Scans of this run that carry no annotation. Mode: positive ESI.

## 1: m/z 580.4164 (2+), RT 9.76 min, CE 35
Vs (> 50 %)	89.0593	133.0854	159.1374
S (15–50 %)	103.0749	147.1011	177.1116	191.1273	101.0593	580.4184	184.0729
M (4–15 %)	145.1218	131.1062	87.0436	101.0957

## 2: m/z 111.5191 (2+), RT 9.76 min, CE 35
Vs (> 50 %)	88.5030	116.9617	100.0110	134.9723
S (15–50 %)	42.0337	97.5083	111.5190	157.9884	75.9352
M (4–15 %)	58.9325	93.9457	100.5126	178.2904
W (≤ 4 %)	89.0046

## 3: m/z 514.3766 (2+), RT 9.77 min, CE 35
Vs (> 50 %)	89.0596
S (15–50 %)	145.1222	133.0858	103.0752	159.1378	203.1641	101.0960	147.1015
M (4–15 %)	191.1277	131.1065	87.0439	189.1485	101.0596	87.0803

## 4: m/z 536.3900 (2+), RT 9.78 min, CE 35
Vs (> 50 %)	89.0594
S (15–50 %)	159.1376	133.0856	103.0750	184.0730	145.1220	147.1012	104.1067	203.1638
M (4–15 %)	101.0958	177.1119	191.1275	101.0594	87.0438

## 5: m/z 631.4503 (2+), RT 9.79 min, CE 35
Vs (> 50 %)	89.0594	133.0855
S (15–50 %)	145.1219	178.2900	159.1375	103.0750	191.1273	189.1482	203.1636	147.1011	131.1062	101.0957	177.1117
M (4–15 %)	87.0438

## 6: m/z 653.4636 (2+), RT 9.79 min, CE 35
Vs (> 50 %)	89.0593	133.0855	159.1375
S (15–50 %)	653.4623	145.1220	147.1012	103.0750	149.6124	177.1117	191.1271	149.6226	203.1636	149.6021
M (4–15 %)	101.0957

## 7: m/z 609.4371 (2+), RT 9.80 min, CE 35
Vs (> 50 %)	89.0594	145.1219
S (15–50 %)	133.0855	189.1480	203.1636	191.1274	101.0957	147.1011	609.4367	178.2881	103.0750	159.1375
M (4–15 %)	131.1063	177.1117

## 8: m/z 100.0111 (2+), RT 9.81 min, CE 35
Vs (> 50 %)	43.0177	55.0540
S (15–50 %)	72.0804	42.0337	178.2899	58.0285	44.0130	77.0415	56.0494	41.0385	58.0650	44.0495	83.0852	72.0441

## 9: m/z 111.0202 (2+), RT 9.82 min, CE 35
Vs (> 50 %)	116.9617	88.5030	100.0110	134.9723
S (15–50 %)	42.0337	97.5083	157.9884	75.9352
M (4–15 %)	93.9457	58.9325
W (≤ 4 %)	79.4976	115.9639

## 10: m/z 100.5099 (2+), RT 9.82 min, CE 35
Vs (> 50 %)	60.0442	43.0177
S (15–50 %)	59.0602
M (4–15 %)	55.0540	42.0337
W (≤ 4 %)	58.0285	72.0805	44.0129

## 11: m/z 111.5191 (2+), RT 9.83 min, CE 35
Vs (> 50 %)	88.5029	116.9616
S (15–50 %)	100.0108	42.0337	97.5081	134.9721	75.9351
M (4–15 %)	111.5188	157.9880
W (≤ 4 %)	89.0045	58.9324

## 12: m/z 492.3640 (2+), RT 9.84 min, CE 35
Vs (> 50 %)	89.0595
S (15–50 %)	159.1378	103.0751	133.0857	145.1222	203.1641	147.1014	101.0958	101.0595	184.0733
M (4–15 %)	191.1277	87.0438	131.1064	87.0802

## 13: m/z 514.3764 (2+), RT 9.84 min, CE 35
Vs (> 50 %)	89.0595	159.1379	133.0858
S (15–50 %)	103.0752	147.1016	101.0595	87.0439	145.1222	178.2887
M (4–15 %)	115.1116	177.1122	101.0959	191.1278	131.1065

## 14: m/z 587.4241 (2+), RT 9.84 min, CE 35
Vs (> 50 %)	89.0594	145.1219
S (15–50 %)	133.0855	147.1012	178.2910	159.1375	189.1480	203.1636	101.0957	103.0750	191.1274	131.1062	87.0437	101.0594

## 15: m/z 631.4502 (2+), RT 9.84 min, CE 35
Vs (> 50 %)	89.0593	133.0854	159.1375
S (15–50 %)	103.0749	631.4483	178.2843	145.1219	147.1013	191.1276	177.1116	87.0437	101.0593	131.1062	203.1643

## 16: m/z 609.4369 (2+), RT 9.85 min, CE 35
Vs (> 50 %)	89.0593	133.0855	159.1375	178.2891
S (15–50 %)	145.1218	103.0749	147.1009	203.1637	191.1271	609.4352	177.1116	101.0592	87.0437	131.1062

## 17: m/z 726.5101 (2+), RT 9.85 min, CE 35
Vs (> 50 %)	726.5083	133.0853	159.1373
S (15–50 %)	145.1217	103.0748	203.1634	177.1115	191.1272	147.1009	184.0728	178.2865	101.0955	189.1480	101.0592

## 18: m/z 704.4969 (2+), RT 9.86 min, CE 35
Vs (> 50 %)	184.0732
S (15–50 %)	704.4999	133.0856
M (4–15 %)	185.0767	145.1221	203.1639	159.1377	149.6168	191.1276	177.1121	149.6063	147.1013	189.1485	103.0750

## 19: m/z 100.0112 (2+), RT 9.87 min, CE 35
Vs (> 50 %)	55.0540	43.0177
S (15–50 %)	72.0805	58.0285	72.0441	58.0649	77.0415	44.0493	42.0337	178.2874
M (4–15 %)	44.0211	82.0649	83.0852	55.0177

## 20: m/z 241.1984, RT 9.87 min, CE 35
Vs (> 50 %)	75.0258	93.0363
M (4–15 %)	116.0523	115.0570	241.1977
W (≤ 4 %)	59.0309

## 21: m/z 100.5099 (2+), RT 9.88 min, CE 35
Vs (> 50 %)	60.0441	43.0177
S (15–50 %)	59.0601
M (4–15 %)	42.0337	178.2850	55.0540	72.0805
W (≤ 4 %)	58.0285

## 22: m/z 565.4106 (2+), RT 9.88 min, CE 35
Vs (> 50 %)	89.0594
S (15–50 %)	145.1219	133.0855	103.0750	159.1375	203.1637	101.0957	147.1012	131.1062	191.1274
M (4–15 %)	87.0438	101.0594	189.1481	149.6104

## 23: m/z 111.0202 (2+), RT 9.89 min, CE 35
Vs (> 50 %)	116.9617	88.5030	100.0109	134.9723
S (15–50 %)	42.0337	97.5082	157.9883	75.9352
M (4–15 %)	93.9457	58.9324
W (≤ 4 %)	79.4975	91.0056	97.0093	85.9434

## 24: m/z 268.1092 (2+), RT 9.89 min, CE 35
Vs (> 50 %)	245.2291	75.0258	73.0465	178.2874	91.0571
S (15–50 %)	77.0414	93.0363	105.0727	69.0696	241.0674	61.0102	87.0621	67.0539	83.0853

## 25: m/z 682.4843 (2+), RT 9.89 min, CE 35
Vs (> 50 %)	133.0854	682.4824	145.1218	159.1374
S (15–50 %)	103.0749	203.1635	191.1274	147.1011	101.0957	177.1117	149.6134	101.0593	131.1063	189.1479

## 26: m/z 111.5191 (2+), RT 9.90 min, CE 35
Vs (> 50 %)	88.5030	116.9617	100.0110
S (15–50 %)	134.9723	42.0337	97.5082	111.5190	157.9883	75.9352
M (4–15 %)	93.9457	58.9324	100.5126
W (≤ 4 %)	89.0046	91.0055

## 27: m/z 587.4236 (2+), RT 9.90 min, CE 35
Vs (> 50 %)	89.0593	133.0854	159.1374
S (15–50 %)	103.0749	149.6121	145.1218	191.1273	147.1010	149.6225	101.0593	149.6021	177.1117	299.1388	203.1638

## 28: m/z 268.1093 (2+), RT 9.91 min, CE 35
Vs (> 50 %)	75.0258	241.0678	178.2878	73.0465
S (15–50 %)	245.2292	93.0363	213.0363	77.0414	91.0571	69.0696	61.0101	165.0907	123.0800
M (4–15 %)	87.0622

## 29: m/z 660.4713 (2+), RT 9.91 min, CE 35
Vs (> 50 %)	89.0593	133.0854
S (15–50 %)	145.1218	660.4680	203.1636	147.1010	159.1374	189.1480	191.1273	101.0956	103.0749	101.0593	177.1115	131.1062

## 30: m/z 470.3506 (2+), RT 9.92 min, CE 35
Vs (> 50 %)	89.0594	159.1375	103.0750
S (15–50 %)	133.0855	147.1012	101.0594	178.2921	184.0729	191.1274	145.1220	101.0958	205.1428
M (4–15 %)	87.0801	87.0438

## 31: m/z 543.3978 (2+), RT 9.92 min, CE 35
Vs (> 50 %)	89.0594
S (15–50 %)	184.0732	145.1221	133.0857	103.0751	101.0958	159.1377	203.1639	147.1014
M (4–15 %)	131.1064	101.0594	189.1483	104.1067	191.1277

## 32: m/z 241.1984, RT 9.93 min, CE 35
Vs (> 50 %)	75.0258	93.0363
M (4–15 %)	116.0523	115.0570	241.1977
W (≤ 4 %)	59.0309

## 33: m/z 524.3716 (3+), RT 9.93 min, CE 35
Vs (> 50 %)	184.0732	524.3702
M (4–15 %)	104.1069	506.3598

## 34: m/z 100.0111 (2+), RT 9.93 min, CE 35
Vs (> 50 %)	55.0540	178.2852	43.0177
S (15–50 %)	72.0805	44.0129	58.0648	44.0493	42.0337	58.0286	77.0414	178.2949	56.0493
M (4–15 %)	50.7258	55.0177

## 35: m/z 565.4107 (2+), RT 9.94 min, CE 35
Vs (> 50 %)	89.0594	159.1375
S (15–50 %)	133.0855	103.0750	147.1012	145.1219	203.1637	87.0438	101.0957
M (4–15 %)	101.0594	131.1063	191.1273	115.1114	177.1118

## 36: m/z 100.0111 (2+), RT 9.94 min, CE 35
Vs (> 50 %)	60.0441	43.0177
S (15–50 %)	59.0601
M (4–15 %)	55.0540	42.0337	72.0804	178.2873
W (≤ 4 %)	72.0441	77.0415

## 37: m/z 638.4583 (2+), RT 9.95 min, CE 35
Vs (> 50 %)	89.0593	178.2886	145.1218	133.0854
S (15–50 %)	203.1634	159.1373	189.1480	147.1011	103.0749	638.4567	131.1060	184.0729	101.0593	101.0956

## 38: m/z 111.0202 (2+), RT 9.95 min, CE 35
Vs (> 50 %)	116.9617	88.5029	100.0109	134.9723
S (15–50 %)	42.0337	97.5082	157.9883	75.9351
M (4–15 %)	93.9456	58.9324
W (≤ 4 %)	91.0055	79.4975	115.9638

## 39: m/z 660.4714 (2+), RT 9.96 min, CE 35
Vs (> 50 %)	89.0593	133.0854	159.1374	660.4680
S (15–50 %)	103.0749	145.1218	147.1009	177.1116	131.1062	191.1275	203.1637	101.0593
M (4–15 %)	101.0956	256.6932

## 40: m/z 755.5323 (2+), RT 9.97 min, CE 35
Vs (> 50 %)	184.0732	755.5359
S (15–50 %)	133.0857	145.1221	159.1377
M (4–15 %)	147.1013	185.0766	178.2849	203.1639	103.0752	191.1276	177.1120	131.1064	189.1484

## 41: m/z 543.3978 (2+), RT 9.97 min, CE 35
Vs (> 50 %)	89.0596	184.0733	159.1379
S (15–50 %)	103.0752	133.0858	147.1015	145.1223	191.1277	101.0596	87.0440
M (4–15 %)	101.0960	203.1641	131.1066	104.1069

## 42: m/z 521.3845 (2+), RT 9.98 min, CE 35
Vs (> 50 %)	89.0594
S (15–50 %)	184.0730	145.1219	159.1375	103.0750	133.0855	203.1637	101.0957	147.1012	480.0698
M (4–15 %)	104.1067	191.1274	205.1430	131.1063

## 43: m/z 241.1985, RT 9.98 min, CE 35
Vs (> 50 %)	75.0258	93.0363
M (4–15 %)	116.0522	115.0570	241.1977
W (≤ 4 %)	59.0309

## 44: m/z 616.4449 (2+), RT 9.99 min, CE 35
Vs (> 50 %)	89.0594
S (15–50 %)	145.1218	133.0854	159.1375	203.1637	313.2733	103.0750	149.6146	147.1011	101.0957	191.1274	149.6041	616.4421	131.1061

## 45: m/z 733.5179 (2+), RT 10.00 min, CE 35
Vs (> 50 %)	133.0854	733.5203	159.1375	145.1218	184.0728
S (15–50 %)	103.0749	147.1011	203.1635	191.1272	177.1118	131.1062	149.6120	101.0957	101.0593

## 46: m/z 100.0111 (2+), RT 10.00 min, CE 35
Vs (> 50 %)	55.0540	43.0177
S (15–50 %)	72.0805	44.0493	58.0285	178.2853	44.0129
M (4–15 %)	55.0177	58.0650	56.0494	75.0258	83.0853	42.0337	72.0442

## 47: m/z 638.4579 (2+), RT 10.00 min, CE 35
Vs (> 50 %)	89.0593	178.2890	133.0854	159.1374
S (15–50 %)	638.4562	145.1218	103.0749	147.1011	203.1635	191.1274	184.0728	177.1115	101.0593	87.0801

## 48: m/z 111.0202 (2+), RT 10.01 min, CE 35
Vs (> 50 %)	116.9617	88.5029	100.0109
S (15–50 %)	134.9723	42.0337	97.5082	157.9883	75.9351
M (4–15 %)	58.9324	93.9456
W (≤ 4 %)	91.0055	85.9434	79.4975

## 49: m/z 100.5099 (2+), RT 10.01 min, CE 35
Vs (> 50 %)	60.0442	43.0177
S (15–50 %)	59.0602
M (4–15 %)	55.0540	42.0337	178.2915	72.0805
W (≤ 4 %)	44.0129

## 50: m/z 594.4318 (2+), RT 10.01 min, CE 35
Vs (> 50 %)	89.0593	145.1218
S (15–50 %)	133.0854	203.1636	103.0750	189.1480	159.1374	147.1010	101.0957	191.1272	131.1062
M (4–15 %)	178.2919	184.0728	101.0593

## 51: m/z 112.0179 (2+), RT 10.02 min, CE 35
Vs (> 50 %)	116.9617	88.5030	100.0109	134.9723
S (15–50 %)	42.0337	97.5082	157.9883	75.9351
M (4–15 %)	100.5127	58.9324	91.0055	93.9457	178.2884	112.0206

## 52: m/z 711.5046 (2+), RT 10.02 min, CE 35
Vs (> 50 %)	711.5043	133.0854	145.1218	159.1374
S (15–50 %)	103.0749	147.1010	203.1634	191.1272	131.1061	177.1116	101.0956	189.1479	101.0592	178.2855

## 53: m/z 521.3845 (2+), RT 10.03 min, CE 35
Vs (> 50 %)	184.0732	89.0594
S (15–50 %)	159.1378	103.0751	133.0857	185.0767	147.1014
M (4–15 %)	104.1067	178.2897	101.0594	191.1276	101.0958	87.0438	145.1221

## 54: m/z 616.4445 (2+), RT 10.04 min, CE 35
Vs (> 50 %)	89.0593	159.1375	133.0854
S (15–50 %)	103.0749	147.1012	145.1218	616.4438	203.1635	178.2883	101.0593	191.1273	177.1116	87.0437	101.0957

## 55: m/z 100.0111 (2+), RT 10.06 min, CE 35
Vs (> 50 %)	55.0540	43.0177	178.2894
S (15–50 %)	72.0805	58.0285	72.0441	44.0493	55.0177	42.0337	44.0130	58.0649
M (4–15 %)	83.0851	56.0493	77.0415

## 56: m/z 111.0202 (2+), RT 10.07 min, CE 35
Vs (> 50 %)	116.9617	88.5030	100.0109	134.9723
S (15–50 %)	42.0337	97.5082	157.9883	75.9352
M (4–15 %)	58.9324	93.9457
W (≤ 4 %)	91.0056	85.9434	79.4975

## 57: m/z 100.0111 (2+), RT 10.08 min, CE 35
Vs (> 50 %)	60.0442	43.0177
S (15–50 %)	59.0602	55.0540
M (4–15 %)	178.2883	42.0337	72.0805	44.0493	58.0285
W (≤ 4 %)	58.0649	83.0853	77.0416

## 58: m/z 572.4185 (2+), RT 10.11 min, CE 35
Vs (> 50 %)	89.0594	159.1376
S (15–50 %)	103.0750	133.0856	145.1219	147.1012	184.0730	191.1275	101.0958	203.1639	101.0594	104.1066
M (4–15 %)	205.1429	87.0438

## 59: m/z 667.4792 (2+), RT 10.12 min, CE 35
Vs (> 50 %)	89.0593	133.0854	159.1374
S (15–50 %)	667.4779	147.1010	103.0750	145.1219	203.1637	191.1273	101.0593	177.1118	184.0729	104.1066	131.1062

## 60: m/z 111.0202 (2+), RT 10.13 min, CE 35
Vs (> 50 %)	88.5029	116.9616
S (15–50 %)	100.0108	42.0337	97.5081	134.9721	75.9351
M (4–15 %)	157.9880	58.9324
W (≤ 4 %)	100.5125	89.0045	93.9456

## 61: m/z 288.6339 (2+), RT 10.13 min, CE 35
Vs (> 50 %)	184.0732	240.0994	86.0962
S (15–50 %)	124.9996	104.1067	149.6137	81.0696	95.0853	67.0540	149.6053	149.6220	113.0594	181.0258
M (4–15 %)	338.1655

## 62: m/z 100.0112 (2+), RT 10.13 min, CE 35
Vs (> 50 %)	55.0540	43.0177
S (15–50 %)	72.0805	44.0493	178.2923	58.0285	42.0336	58.0649	77.0415	178.2831
M (4–15 %)	83.0853	72.0441	56.0494	50.7250

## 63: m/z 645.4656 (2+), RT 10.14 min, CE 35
Vs (> 50 %)	89.0593	133.0854	159.1374
S (15–50 %)	178.2892	145.1218	103.0749	184.0728	147.1011	203.1636	645.4648	191.1275	101.0957	600.2582	131.1060

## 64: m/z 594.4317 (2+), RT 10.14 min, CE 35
Vs (> 50 %)	89.0593	159.1374	133.0854	149.6102	103.0749	149.6204
S (15–50 %)	147.1012	184.0727	173.1531	149.6001	149.6302	101.0593	594.4297	191.1273

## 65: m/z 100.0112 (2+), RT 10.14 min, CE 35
Vs (> 50 %)	60.0442	43.0177
S (15–50 %)	59.0602	55.0540
M (4–15 %)	42.0337	72.0805
W (≤ 4 %)	72.0442	77.0415

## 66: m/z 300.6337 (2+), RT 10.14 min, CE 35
Vs (> 50 %)	184.0732	104.1067	86.0962
S (15–50 %)	240.0997	124.9996	292.1276	294.1106
M (4–15 %)	140.9843	154.9999	178.2874	91.0540	167.0000	130.9999	169.0156

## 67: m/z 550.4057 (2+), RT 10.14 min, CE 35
Vs (> 50 %)	89.0595	159.1379
S (15–50 %)	103.0752	145.1222	133.0858	184.0734	147.1015	203.1641	101.0959	101.0595	104.1068	191.1278	131.1065	205.1435

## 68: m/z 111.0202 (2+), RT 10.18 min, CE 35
Vs (> 50 %)	88.5030	116.9618	100.0110	134.9724
S (15–50 %)	42.0337	97.5083	157.9884	75.9352
M (4–15 %)	58.9325	93.9457
W (≤ 4 %)	79.4976	91.0055	115.9640

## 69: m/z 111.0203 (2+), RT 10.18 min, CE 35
Vs (> 50 %)	116.9617	88.5030	100.0110	134.9723
S (15–50 %)	42.0337	97.5083	157.9884	75.9352
M (4–15 %)	100.5126	58.9324	89.0047	93.9457
W (≤ 4 %)	91.0056	85.9434

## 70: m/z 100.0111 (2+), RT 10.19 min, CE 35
Vs (> 50 %)	55.0540	43.0177
S (15–50 %)	72.0805	42.0337	72.0441	44.0494	58.0286
M (4–15 %)	178.2861	58.0649	56.0494	44.0131	57.0446	77.0415	82.0649

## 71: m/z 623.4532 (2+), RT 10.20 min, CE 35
Vs (> 50 %)	89.0593	577.2568	159.1375	133.0855	103.0749
S (15–50 %)	147.1011	145.1219	521.2296	104.1066	623.4520	191.1272	131.1062	203.1636	101.0957

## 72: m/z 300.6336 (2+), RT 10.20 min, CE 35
Vs (> 50 %)	184.0732	86.0962	104.1068
S (15–50 %)	240.0998	292.1277	124.9996	149.6174	294.1107	149.6070	140.9844
M (4–15 %)	155.0000	169.0156	149.6273	91.0540

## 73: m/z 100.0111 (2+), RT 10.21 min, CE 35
Vs (> 50 %)	60.0442	43.0177
S (15–50 %)	59.0602	55.0540	178.2874
M (4–15 %)	42.0337	72.0805
W (≤ 4 %)	58.0650	44.0129	77.0416	58.0285

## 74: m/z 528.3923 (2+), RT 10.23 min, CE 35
Vs (> 50 %)	89.0595	159.1377	103.0751
S (15–50 %)	133.0856	147.1013	101.0594	104.1067	149.6137	205.1430	101.0958	184.0732	145.1220	131.1063	115.1114

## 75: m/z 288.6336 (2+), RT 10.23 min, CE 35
Vs (> 50 %)	184.0732	240.0995	86.0963
S (15–50 %)	104.1068	124.9996	67.0541	81.0697	95.0854	338.1651	181.0260
M (4–15 %)	259.0009	142.9999	256.0241	280.1272

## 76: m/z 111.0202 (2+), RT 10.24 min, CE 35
Vs (> 50 %)	116.9617	88.5030	100.0110	134.9723
S (15–50 %)	42.0337	97.5083	157.9884	75.9352
M (4–15 %)	58.9325	93.9457
W (≤ 4 %)	91.0056	178.2890

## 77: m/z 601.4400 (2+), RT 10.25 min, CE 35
Vs (> 50 %)	89.0593	159.1375	104.1066	133.0854	103.0749
S (15–50 %)	147.1010	149.6174	145.1218	149.6071	203.1636	131.1062	184.0731	191.1271	101.0957

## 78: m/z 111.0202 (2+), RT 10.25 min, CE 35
Vs (> 50 %)	116.9618	88.5030	100.0110	134.9724
S (15–50 %)	42.0337	97.5083	157.9884	75.9352
M (4–15 %)	58.9325	100.5127	93.9457
W (≤ 4 %)	89.0047	91.0055

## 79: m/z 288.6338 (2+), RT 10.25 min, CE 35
Vs (> 50 %)	184.0731	240.0993	86.0962	104.1067
S (15–50 %)	124.9995	81.0696	259.0012	67.0540	95.0853	169.0855	338.1649	181.0258	167.0225
M (4–15 %)	315.0274

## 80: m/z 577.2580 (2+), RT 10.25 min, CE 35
Vs (> 50 %)	577.2574
S (15–50 %)	521.2305	104.1067	338.1649
M (4–15 %)	86.0962	379.5875	259.0012	184.0731	547.7211	257.4777
W (≤ 4 %)	379.0882	518.1840	255.9539	548.2214

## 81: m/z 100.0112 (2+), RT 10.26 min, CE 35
Vs (> 50 %)	55.0540
S (15–50 %)	43.0177	72.0805	44.0493	42.0337
M (4–15 %)	178.2876	82.0648	57.0572	72.0443	58.0286	58.0650	44.0131	56.0493	83.0852

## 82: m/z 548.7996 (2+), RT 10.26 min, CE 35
Vs (> 50 %)	104.1069	184.0733	520.3392
S (15–50 %)	577.2576	502.3289	548.7997	86.0964	576.2588
M (4–15 %)	521.3424	578.2576	521.2307	338.1652	503.3325	124.9998

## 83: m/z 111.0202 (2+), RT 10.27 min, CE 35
Vs (> 50 %)	88.5029	116.9616
S (15–50 %)	100.0109	42.0337	97.5082	134.9721	75.9351
M (4–15 %)	157.9880	89.0045
W (≤ 4 %)	58.9324

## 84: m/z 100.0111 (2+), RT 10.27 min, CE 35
Vs (> 50 %)	60.0442	43.0177
S (15–50 %)	59.0602	55.0540
M (4–15 %)	42.0337	178.2883	72.0805

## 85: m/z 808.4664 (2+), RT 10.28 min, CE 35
Vs (> 50 %)	184.0732	104.1068	520.3394
S (15–50 %)	1096.5891	521.3429	1097.5898
M (4–15 %)	502.3292	577.2576	185.0767	808.4658	521.2308	124.9996
W (≤ 4 %)	578.2587	338.1650

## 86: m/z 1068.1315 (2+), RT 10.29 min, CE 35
Vs (> 50 %)	184.0732	1068.1300	520.3395
S (15–50 %)	577.2573	521.3426	502.3290
M (4–15 %)	1616.9207	521.2308	1615.9186	338.1649	124.9996	578.2599	503.3327	1007.5038

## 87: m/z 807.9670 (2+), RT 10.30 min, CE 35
Vs (> 50 %)	184.0733
S (15–50 %)	520.3395	104.1068
M (4–15 %)	1095.5903	185.0767	1096.5897	502.3291	124.9997
W (≤ 4 %)	576.2590

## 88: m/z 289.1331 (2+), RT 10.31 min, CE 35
Vs (> 50 %)	240.0994	184.0732	86.0962
S (15–50 %)	104.1067	124.9995	178.2888	81.0696	67.0540	338.1650	181.0258	259.0012	95.0852
M (4–15 %)	131.0000	289.1330

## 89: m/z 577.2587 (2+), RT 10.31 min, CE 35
Vs (> 50 %)	577.2576
S (15–50 %)	521.2305	104.1067
M (4–15 %)	338.1649	86.0962	379.5877	547.7213	259.0012	184.0732
W (≤ 4 %)	257.4776	548.2219	380.0876	379.0881	267.5076

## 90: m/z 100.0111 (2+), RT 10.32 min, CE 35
Vs (> 50 %)	55.0540	43.0177
S (15–50 %)	72.0805	44.0493	58.0285	42.0337
M (4–15 %)	77.0414	72.0442	44.0130	58.0649	41.0385	83.0853	178.2874	55.0178

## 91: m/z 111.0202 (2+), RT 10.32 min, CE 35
Vs (> 50 %)	88.5029	116.9616
S (15–50 %)	100.0109	42.0337	97.5082	134.9721	75.9351
M (4–15 %)	157.9881	58.9324
W (≤ 4 %)	93.9456	79.4975

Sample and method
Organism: Homo sapiens
Instrument: Thermo Orbitrap Fusion Lumos Tribrid
Study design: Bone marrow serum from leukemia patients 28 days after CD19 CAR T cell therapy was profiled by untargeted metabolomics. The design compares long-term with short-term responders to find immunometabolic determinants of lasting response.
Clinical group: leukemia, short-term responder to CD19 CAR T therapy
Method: reversed-phase positive
Time: day 28 after CAR T infusion
Treatment: CD19 CAR T cell therapy
Material: bone marrow serum
Study: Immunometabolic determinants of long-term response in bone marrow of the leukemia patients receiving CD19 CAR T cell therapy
